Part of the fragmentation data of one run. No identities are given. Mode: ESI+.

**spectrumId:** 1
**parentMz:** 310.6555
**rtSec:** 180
m/z,Rel. Int.
84.0426,86
119.0486,98
130.0456,93
136.0745,1000
137.0765,106
188.0702,101
233.0916,467
250.1170,116
261.0864,121
278.1118,240

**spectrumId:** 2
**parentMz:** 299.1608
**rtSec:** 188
m/z,Rel. Int.
103.0521,111
110.0709,53
112.0868,94
115.0880,44
120.0802,1000
121.0812,73
140.0798,46
157.1058,46
286.1566,57
287.1485,161

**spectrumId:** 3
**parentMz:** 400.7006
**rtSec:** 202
m/z,Rel. Int.
123.0433,97
136.0753,1000
165.0545,295
182.0807,293
193.0960,84
251.1130,93
268.1396,146
269.1244,591
270.1280,81
286.1499,329

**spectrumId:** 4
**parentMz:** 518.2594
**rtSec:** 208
m/z,Rel. Int.
127.0862,101
142.0855,206
157.0975,87
187.1075,1000
188.1084,97
356.1605,149
359.6982,107
373.1842,90
411.2110,450
411.7113,181

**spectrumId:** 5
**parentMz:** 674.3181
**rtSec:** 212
m/z,Rel. Int.
183.1487,559
200.1026,275
201.0877,460
211.1438,426
218.1132,556
219.0809,379
339.1995,539
344.1281,286
428.2523,832
672.3844,1000

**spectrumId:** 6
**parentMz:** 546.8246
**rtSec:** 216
m/z,Rel. Int.
129.1009,82
147.0760,387
216.0973,183
226.1546,304
227.1025,92
244.1288,1000
245.1319,150
325.2237,110
438.3073,91
540.3134,110

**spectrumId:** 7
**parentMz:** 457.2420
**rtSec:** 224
m/z,Rel. Int.
86.0970,313
130.0505,273
136.0750,1000
148.0601,586
169.1329,245
197.1281,171
263.1378,910
275.1499,651
303.1443,175
360.1902,676

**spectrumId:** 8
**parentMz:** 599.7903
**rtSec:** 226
m/z,Rel. Int.
136.0747,156
142.0861,114
182.0805,190
187.1078,1000
188.1128,127
239.1022,105
359.6956,167
492.7420,607
493.2455,407
493.7439,107

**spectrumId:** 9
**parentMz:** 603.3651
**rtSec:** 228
m/z,Rel. Int.
129.1003,40
147.0768,219
169.1339,38
197.1275,52
226.1548,151
227.1019,92
244.1292,1000
245.1320,99
296.1981,44
438.3071,55

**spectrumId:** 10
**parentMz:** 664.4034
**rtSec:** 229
m/z,Rel. Int.
129.1015,303
337.1875,233
408.2620,400
418.2461,230
436.2555,865
521.3433,251
549.3397,1000
550.3434,319
622.0294,632
664.4040,510

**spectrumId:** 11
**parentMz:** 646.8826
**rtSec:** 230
m/z,Rel. Int.
129.1021,41
147.0758,239
173.1282,99
201.1238,74
226.1545,158
227.1030,77
244.1289,1000
245.1320,123
438.3074,35
634.4296,64

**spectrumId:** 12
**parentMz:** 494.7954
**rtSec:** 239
m/z,Rel. Int.
129.1019,391
130.0485,155
147.0762,532
181.0977,172
209.0930,122
227.1030,132
244.1284,1000
245.1307,123
408.2601,257
436.2556,321

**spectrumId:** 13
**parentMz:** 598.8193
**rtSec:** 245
m/z,Rel. Int.
136.0759,1000
193.0979,173
295.1669,163
359.6977,157
402.2052,170
469.7426,191
470.2392,184
549.2867,571
549.7849,338
598.8141,144

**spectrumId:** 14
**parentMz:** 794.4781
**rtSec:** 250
m/z,Rel. Int.
226.1200,188
340.1634,312
453.2454,1000
454.2492,284
538.3321,388
566.3329,942
567.3337,342
679.4163,729
680.4156,380
794.4759,874

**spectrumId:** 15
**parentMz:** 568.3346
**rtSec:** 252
m/z,Rel. Int.
70.0660,110
116.0704,101
155.0812,104
169.1329,1000
170.1356,120
197.1277,564
198.1314,75
310.2100,57
367.2325,52
568.3342,126

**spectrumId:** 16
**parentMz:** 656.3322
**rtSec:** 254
m/z,Rel. Int.
132.1020,125
136.0753,593
142.0856,115
187.1072,1000
193.0970,153
469.7429,157
470.2389,119
549.2841,588
549.7854,398
550.2916,109

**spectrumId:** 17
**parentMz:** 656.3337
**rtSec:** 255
m/z,Rel. Int.
136.0744,213
187.1048,301
263.1383,452
360.1916,1000
361.1960,261
531.7962,92
549.2872,156
549.7869,127
653.3244,76
653.8240,80

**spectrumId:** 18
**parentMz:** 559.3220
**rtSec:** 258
m/z,Rel. Int.
86.0965,349
185.1647,1000
213.1603,272
228.1340,209
244.0921,410
305.1609,131
322.1879,220
358.1358,206
435.2698,180
548.3555,141

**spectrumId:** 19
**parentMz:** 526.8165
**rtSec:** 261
m/z,Rel. Int.
70.0660,137
86.0967,102
155.0793,121
169.1349,72
229.1536,1000
230.1553,135
313.6952,105
314.1913,87
393.2240,63
441.7611,112

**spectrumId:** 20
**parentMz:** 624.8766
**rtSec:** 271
m/z,Rel. Int.
169.1330,135
197.1281,77
229.1540,60
477.9896,36
540.0060,91
558.0165,31
622.0287,1000
623.0317,165
624.8759,38

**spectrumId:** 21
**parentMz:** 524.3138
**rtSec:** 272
m/z,Rel. Int.
86.0966,82
136.0753,1000
137.0784,98
249.1598,356
258.1078,116
271.1758,84
277.1547,82
288.2034,96
401.2863,90
514.3697,84

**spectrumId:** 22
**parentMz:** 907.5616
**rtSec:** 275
m/z,Rel. Int.
340.1609,108
453.2453,384
454.2486,99
538.3359,171
566.3301,552
567.3331,164
651.4189,115
679.4141,602
680.4167,238
907.5617,1000

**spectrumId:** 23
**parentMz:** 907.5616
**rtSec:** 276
m/z,Rel. Int.
453.2467,399
491.2506,379
538.3360,188
566.3312,586
567.3326,207
679.4138,719
680.4173,280
735.3714,306
905.4760,245
907.5616,1000

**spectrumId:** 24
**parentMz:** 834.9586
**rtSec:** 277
m/z,Rel. Int.
136.0748,800
169.1339,297
181.0958,411
229.1542,596
275.0993,182
292.1295,1000
421.1731,637
624.8755,254
625.3795,231
834.9570,501

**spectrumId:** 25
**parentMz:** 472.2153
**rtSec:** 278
m/z,Rel. Int.
120.0806,323
166.0846,77
275.1270,73
285.1278,172
326.1432,1000
340.1423,126
349.1508,93
398.6812,248
399.1800,94
472.2178,194

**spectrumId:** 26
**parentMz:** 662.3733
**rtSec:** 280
m/z,Rel. Int.
245.1126,1000
246.1163,98
298.1758,157
342.1786,110
397.2436,189
455.2646,118
496.3121,224
497.3141,92
583.3243,187
622.0311,103

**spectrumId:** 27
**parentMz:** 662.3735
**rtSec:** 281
m/z,Rel. Int.
245.1139,1000
246.1161,207
298.1774,254
342.1831,163
397.2444,296
455.2673,161
496.3148,267
497.3180,90
583.3228,215
622.0255,771

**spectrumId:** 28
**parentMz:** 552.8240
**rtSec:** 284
m/z,Rel. Int.
86.0968,239
136.0751,863
193.0971,1000
194.1009,156
221.0915,343
258.1088,172
288.2034,241
371.1925,175
401.2884,254
514.3726,179

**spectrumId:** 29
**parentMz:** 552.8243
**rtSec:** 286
m/z,Rel. Int.
86.0964,198
136.0751,892
193.0966,1000
221.0914,338
258.1083,175
271.1759,161
288.2029,231
371.1927,183
401.2871,242
514.3716,182

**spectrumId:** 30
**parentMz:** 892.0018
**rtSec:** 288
m/z,Rel. Int.
136.0750,397
181.0968,253
197.1274,153
292.1284,789
342.2384,363
421.1716,583
681.4188,279
681.9187,228
730.3756,187
892.0019,1000

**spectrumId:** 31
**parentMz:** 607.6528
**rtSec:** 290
m/z,Rel. Int.
119.0481,62
136.0761,1000
137.0764,94
147.0419,86
169.1341,74
181.0955,247
197.1264,69
230.1095,77
275.1030,97
292.1289,174

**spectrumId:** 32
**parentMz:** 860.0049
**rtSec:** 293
m/z,Rel. Int.
169.1332,739
197.1277,365
230.1132,692
258.1076,1000
441.3102,404
730.9525,675
731.4558,490
850.4968,364
851.0003,453
860.0072,966

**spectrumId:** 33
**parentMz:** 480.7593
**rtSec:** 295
m/z,Rel. Int.
70.0663,75
119.0489,90
136.0752,1000
137.0779,142
147.0430,88
169.1351,109
181.0966,362
292.1281,295
421.1712,132
457.7315,100

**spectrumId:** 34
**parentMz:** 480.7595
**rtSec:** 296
m/z,Rel. Int.
86.0969,119
119.0497,90
136.0752,1000
137.0790,135
147.0432,89
169.1331,100
181.0970,290
292.1289,255
421.1747,93
457.7305,120

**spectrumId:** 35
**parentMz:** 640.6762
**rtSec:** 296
m/z,Rel. Int.
136.0751,1000
137.0796,97
147.0407,71
169.1334,119
181.0968,422
197.1261,71
231.1689,52
258.0755,50
275.1023,80
292.1308,188

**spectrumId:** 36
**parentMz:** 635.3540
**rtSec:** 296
m/z,Rel. Int.
86.0971,98
136.0752,1000
137.0783,104
147.0436,65
169.1329,120
181.0965,375
197.1288,100
275.1033,111
292.1289,232
421.1706,77

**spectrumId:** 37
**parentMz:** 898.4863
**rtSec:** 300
m/z,Rel. Int.
227.1025,640
230.1134,400
331.1611,344
340.1865,333
489.2381,776
583.3256,753
626.3506,376
707.4081,349
725.4199,1000
726.4229,434

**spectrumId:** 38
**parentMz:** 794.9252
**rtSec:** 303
m/z,Rel. Int.
197.1290,246
199.1076,473
227.1016,524
298.1761,851
397.2448,1000
398.2503,310
489.2397,522
496.3117,750
583.3273,252
794.9264,444

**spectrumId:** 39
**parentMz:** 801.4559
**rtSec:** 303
m/z,Rel. Int.
169.1333,781
183.1486,372
197.1270,190
211.1440,280
338.1334,667
342.2384,702
409.2070,672
437.2036,1000
438.2055,219
550.2866,305

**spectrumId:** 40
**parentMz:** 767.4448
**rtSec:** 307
m/z,Rel. Int.
166.0860,152
199.1073,393
227.1022,1000
228.1057,134
265.1548,249
326.1717,498
448.7901,205
491.2505,670
492.2527,221
728.4818,199

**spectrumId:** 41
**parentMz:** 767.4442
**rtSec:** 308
m/z,Rel. Int.
166.0855,191
199.1079,445
227.1015,1000
265.1544,171
326.1706,549
448.7877,147
471.2206,148
491.2473,511
492.2536,143
728.4704,231

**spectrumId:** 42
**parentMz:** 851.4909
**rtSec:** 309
m/z,Rel. Int.
169.1328,548
183.1483,301
211.1429,293
231.1702,490
338.1328,566
409.2097,507
437.2040,1000
441.3059,441
522.2912,210
550.2896,477

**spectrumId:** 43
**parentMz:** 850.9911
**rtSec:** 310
m/z,Rel. Int.
169.1329,731
183.1494,301
211.1437,279
231.1688,629
338.1339,628
409.2084,570
437.2038,1000
438.2065,240
441.3062,419
550.2865,418

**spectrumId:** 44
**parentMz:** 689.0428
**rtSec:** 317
m/z,Rel. Int.
136.0753,341
187.1078,1000
188.1113,115
215.1011,173
401.2866,232
470.2405,138
514.3693,180
617.3439,144
617.6793,225
642.4349,192

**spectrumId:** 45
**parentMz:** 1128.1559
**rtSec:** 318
m/z,Rel. Int.
233.1644,229
261.1591,655
292.1293,156
374.2440,565
421.1722,205
441.3062,341
537.3078,178
794.4094,500
795.4125,228
1128.1550,1000

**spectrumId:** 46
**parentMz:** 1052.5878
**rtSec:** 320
m/z,Rel. Int.
227.1026,447
326.1715,437
471.2255,232
491.2521,1000
492.2548,269
570.2923,180
735.3729,722
736.3748,257
806.4119,408
807.4149,180

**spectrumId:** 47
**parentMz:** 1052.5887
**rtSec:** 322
m/z,Rel. Int.
227.1027,430
326.1710,426
471.2239,222
491.2491,1000
492.2542,259
570.2881,140
735.3719,509
736.3724,120
806.4084,269
807.4130,135

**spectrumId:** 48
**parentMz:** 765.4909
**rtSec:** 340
m/z,Rel. Int.
120.0807,112
233.1640,584
245.1875,98
261.1595,1000
262.1624,145
374.2444,541
375.2469,156
493.3175,133
521.3142,233
634.3954,114

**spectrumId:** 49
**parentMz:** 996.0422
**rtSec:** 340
m/z,Rel. Int.
199.1064,286
227.1029,916
245.1313,241
326.1686,697
471.2270,388
491.2487,1000
492.2553,286
570.2956,269
735.3696,499
806.4061,293

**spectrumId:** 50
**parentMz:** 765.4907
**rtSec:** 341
m/z,Rel. Int.
120.0792,203
233.1643,657
234.1691,105
245.1854,136
261.1590,1000
262.1619,201
374.2443,812
375.2474,142
493.3209,148
521.3113,185

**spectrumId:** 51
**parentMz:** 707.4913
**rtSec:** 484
m/z,Rel. Int.
184.0704,26
622.0304,23
707.4914,1000

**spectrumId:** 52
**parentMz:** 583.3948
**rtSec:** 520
m/z,Rel. Int.
558.0166,116
583.3942,1000

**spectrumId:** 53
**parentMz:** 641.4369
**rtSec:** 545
m/z,Rel. Int.
640.4042,35
641.4389,1000

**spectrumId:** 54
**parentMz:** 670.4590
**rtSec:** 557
m/z,Rel. Int.
667.3972,64
670.4554,1000

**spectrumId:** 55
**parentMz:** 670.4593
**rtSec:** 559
m/z,Rel. Int.
667.4148,48
668.4113,31
670.4569,1000

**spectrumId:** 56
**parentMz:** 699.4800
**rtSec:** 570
m/z,Rel. Int.
175.1336,36
699.4781,1000

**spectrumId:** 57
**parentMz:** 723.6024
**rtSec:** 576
m/z,Rel. Int.
184.0749,180
184.8907,36
723.6033,1000

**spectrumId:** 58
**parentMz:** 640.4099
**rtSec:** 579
m/z,Rel. Int.
171.0147,47
617.3687,68
617.4091,123
617.9100,110
640.4116,1000

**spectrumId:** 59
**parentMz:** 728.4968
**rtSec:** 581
m/z,Rel. Int.
184.0756,29
728.4982,1000

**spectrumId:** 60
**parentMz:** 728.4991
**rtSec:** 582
m/z,Rel. Int.
175.1332,18
184.0738,33
447.2936,31
505.3349,17
728.5001,1000

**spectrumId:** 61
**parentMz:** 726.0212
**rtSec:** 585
m/z,Rel. Int.
117.0943,912
389.2482,626
447.2968,1000
723.6019,478

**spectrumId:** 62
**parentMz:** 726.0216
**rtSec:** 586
m/z,Rel. Int.
117.0911,1000
723.6093,965

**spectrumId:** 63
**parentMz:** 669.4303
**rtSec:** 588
m/z,Rel. Int.
284.8145,33
359.2057,35
646.4238,54
646.9456,35
667.4073,117
669.4321,1000

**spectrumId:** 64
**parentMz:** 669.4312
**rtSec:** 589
m/z,Rel. Int.
87.0455,33
284.8151,34
417.2390,35
646.4214,141
647.4239,39
667.4091,132
669.4321,1000

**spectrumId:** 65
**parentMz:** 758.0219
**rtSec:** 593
m/z,Rel. Int.
184.0728,214
755.4536,119
756.4600,44
758.0190,1000

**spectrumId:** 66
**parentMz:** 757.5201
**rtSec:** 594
m/z,Rel. Int.
117.0905,18
175.1340,20
184.0738,90
233.1733,15
447.2881,16
448.2974,14
505.3329,14
755.4544,58
757.5190,1000

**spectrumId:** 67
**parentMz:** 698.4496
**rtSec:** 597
m/z,Rel. Int.
87.0437,39
339.2866,41
646.9295,34
675.4618,51
675.9385,31
676.4465,32
698.4518,1000

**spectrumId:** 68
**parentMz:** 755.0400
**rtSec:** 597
m/z,Rel. Int.
115.0722,386
175.1364,523
184.0765,1000
233.1746,604
284.8162,492
447.2935,462
505.3367,386
621.4195,396

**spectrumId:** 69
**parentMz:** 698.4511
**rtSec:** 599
m/z,Rel. Int.
184.0694,21
675.4476,54
675.9553,62
698.4510,1000

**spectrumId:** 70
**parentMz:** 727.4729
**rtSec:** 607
m/z,Rel. Int.
87.0441,24
184.0699,16
704.4713,36
704.9654,30
705.4789,18
725.1483,16
725.4503,15
725.4940,18
727.4706,1000

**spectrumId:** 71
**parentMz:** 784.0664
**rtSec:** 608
m/z,Rel. Int.
117.0859,269
157.1044,272
175.1288,269
184.0746,1000
186.1263,286
215.1436,258
447.2873,367
505.3404,308
563.3735,235
621.4210,437

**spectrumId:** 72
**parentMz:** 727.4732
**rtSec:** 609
m/z,Rel. Int.
591.3746,21
704.4741,49
705.4654,30
725.4829,32
727.4728,1000

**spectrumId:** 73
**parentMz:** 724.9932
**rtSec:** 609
m/z,Rel. Int.
87.0438,718
704.4708,1000
704.9842,461
705.4733,518

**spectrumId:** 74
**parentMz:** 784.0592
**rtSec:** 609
m/z,Rel. Int.
117.0867,238
184.0734,1000
186.1216,306
284.8092,221
389.2524,215
679.4758,238

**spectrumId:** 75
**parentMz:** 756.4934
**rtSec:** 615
m/z,Rel. Int.
184.0720,46
475.2859,23
733.4940,30
734.0067,41
756.4932,1000

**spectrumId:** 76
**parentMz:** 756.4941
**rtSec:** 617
m/z,Rel. Int.
184.0710,13
190.8999,12
475.2955,14
707.4619,11
733.4873,33
733.9919,29
734.4949,29
734.9897,15
756.4933,1000

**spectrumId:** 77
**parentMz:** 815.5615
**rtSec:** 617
m/z,Rel. Int.
117.0920,27
184.0736,491
185.0783,19
389.2527,19
621.4297,14
679.4604,21
737.5046,17
815.5609,1000

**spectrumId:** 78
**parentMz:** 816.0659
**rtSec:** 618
m/z,Rel. Int.
124.9962,11
184.0729,260
185.0801,31
337.1038,15
447.2957,11
448.2937,10
505.3387,13
563.3779,15
814.5522,50
816.0645,1000

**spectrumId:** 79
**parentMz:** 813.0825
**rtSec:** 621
m/z,Rel. Int.
175.1321,121
184.0738,1000
186.1253,66
447.2877,178
505.3358,113
563.3785,77
621.4124,66
679.4700,89
727.4740,62
795.5422,76

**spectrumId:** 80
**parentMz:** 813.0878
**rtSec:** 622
m/z,Rel. Int.
184.0742,1000
185.0782,59
186.1240,62
208.0008,54
447.2943,102
505.3384,69
563.3751,70
679.4579,47
738.5118,50

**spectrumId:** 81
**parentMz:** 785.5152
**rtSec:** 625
m/z,Rel. Int.
184.0727,95
762.5103,25
763.0141,40
765.5011,23
785.5153,1000

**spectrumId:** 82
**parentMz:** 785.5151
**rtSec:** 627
m/z,Rel. Int.
87.0460,17
184.0727,49
359.2061,18
475.2896,23
591.3711,18
649.4109,30
707.4482,19
762.5050,30
763.0128,29
785.5153,1000

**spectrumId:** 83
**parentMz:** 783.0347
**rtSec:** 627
m/z,Rel. Int.
87.0449,536
115.0768,541
184.0734,814
417.2445,536
475.2874,742
533.3290,1000
591.3712,516
649.4166,516
762.4963,608
763.0059,716

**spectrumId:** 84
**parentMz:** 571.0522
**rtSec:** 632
m/z,Rel. Int.
570.0439,81
570.3708,92
570.7166,913
571.0507,1000
571.3837,418

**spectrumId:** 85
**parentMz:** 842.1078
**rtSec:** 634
m/z,Rel. Int.
175.1352,604
233.1719,481
447.2912,448
505.3340,607
563.3809,495
621.4224,553
675.5439,698
676.5679,397
679.4581,1000
795.5394,380

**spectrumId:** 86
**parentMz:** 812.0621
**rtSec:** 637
m/z,Rel. Int.
87.0452,255
117.0862,217
184.0740,1000
200.1196,328
475.2845,409
591.3723,366
649.4081,210
707.4648,273
791.5293,333
792.0439,341

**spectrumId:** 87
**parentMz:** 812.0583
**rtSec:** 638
m/z,Rel. Int.
157.1192,236
184.0726,1000
417.2502,337
475.2872,337
533.3354,215
591.3744,222
707.4593,269
791.5159,347
792.0292,234

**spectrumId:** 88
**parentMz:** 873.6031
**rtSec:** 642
m/z,Rel. Int.
447.2909,23
563.3702,19
873.6030,1000

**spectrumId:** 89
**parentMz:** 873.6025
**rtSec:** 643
m/z,Rel. Int.
117.0897,18
186.1262,22
389.2550,18
447.2987,22
505.3321,20
563.3787,21
621.4207,28
737.4969,20
796.5588,14
873.6038,1000

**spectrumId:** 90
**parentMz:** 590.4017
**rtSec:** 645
m/z,Rel. Int.
587.5485,108
590.4013,1000

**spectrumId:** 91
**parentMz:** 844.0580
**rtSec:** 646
m/z,Rel. Int.
87.0447,28
229.1384,17
417.2450,34
475.2902,35
533.3283,36
591.3707,20
765.5001,22
820.5521,21
821.5551,18
844.0588,1000

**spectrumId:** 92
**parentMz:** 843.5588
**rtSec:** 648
m/z,Rel. Int.
417.2406,19
475.3022,32
533.3339,23
534.3334,17
591.3711,16
707.4547,22
820.5533,21
821.0583,21
821.5640,13
843.5579,1000

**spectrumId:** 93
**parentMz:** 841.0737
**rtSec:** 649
m/z,Rel. Int.
87.0450,713
200.1210,627
417.2466,746
475.2892,897
533.3295,567
591.3723,1000
707.4591,989
820.5510,930
821.5555,519
823.5485,584

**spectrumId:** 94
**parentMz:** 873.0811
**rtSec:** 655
m/z,Rel. Int.
87.0437,22
287.1792,16
475.2837,16
533.3361,22
591.3848,15
649.4089,32
707.4583,33
708.4581,13
849.5752,14
873.0788,1000

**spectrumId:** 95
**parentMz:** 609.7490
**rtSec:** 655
m/z,Rel. Int.
310.3197,33
505.3307,47
607.5245,58
609.7480,1000

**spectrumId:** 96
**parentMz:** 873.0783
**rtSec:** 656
m/z,Rel. Int.
87.0442,17
359.2068,18
417.2467,26
475.2877,17
533.3275,31
591.3704,24
649.4169,17
707.4578,19
765.5018,20
873.0795,1000

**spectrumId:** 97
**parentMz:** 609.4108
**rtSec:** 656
m/z,Rel. Int.
409.2713,38
447.2946,43
607.5276,27
609.4129,1000

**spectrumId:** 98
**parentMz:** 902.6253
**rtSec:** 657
m/z,Rel. Int.
115.0751,14
117.0911,24
175.1313,16
244.1642,13
447.2862,16
605.5538,15
622.4302,18
737.5132,17
873.0747,13
902.6238,1000

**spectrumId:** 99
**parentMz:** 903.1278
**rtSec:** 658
m/z,Rel. Int.
389.2533,20
447.2911,24
505.3405,21
563.3825,17
621.4157,19
679.4548,18
680.4697,13
737.5089,17
901.6118,38
903.1266,1000

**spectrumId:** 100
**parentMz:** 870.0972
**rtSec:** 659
m/z,Rel. Int.
200.1225,1000
417.2386,905
475.3014,681
533.3308,893
591.3719,865
649.4171,693
650.4241,670
707.4560,698
765.4993,681
850.0720,782

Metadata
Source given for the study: food metagenome
MS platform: maXis
This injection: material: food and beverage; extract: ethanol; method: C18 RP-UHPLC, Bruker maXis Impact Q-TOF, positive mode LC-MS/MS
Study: Global Foodomics dataset 3500
Keywords: food
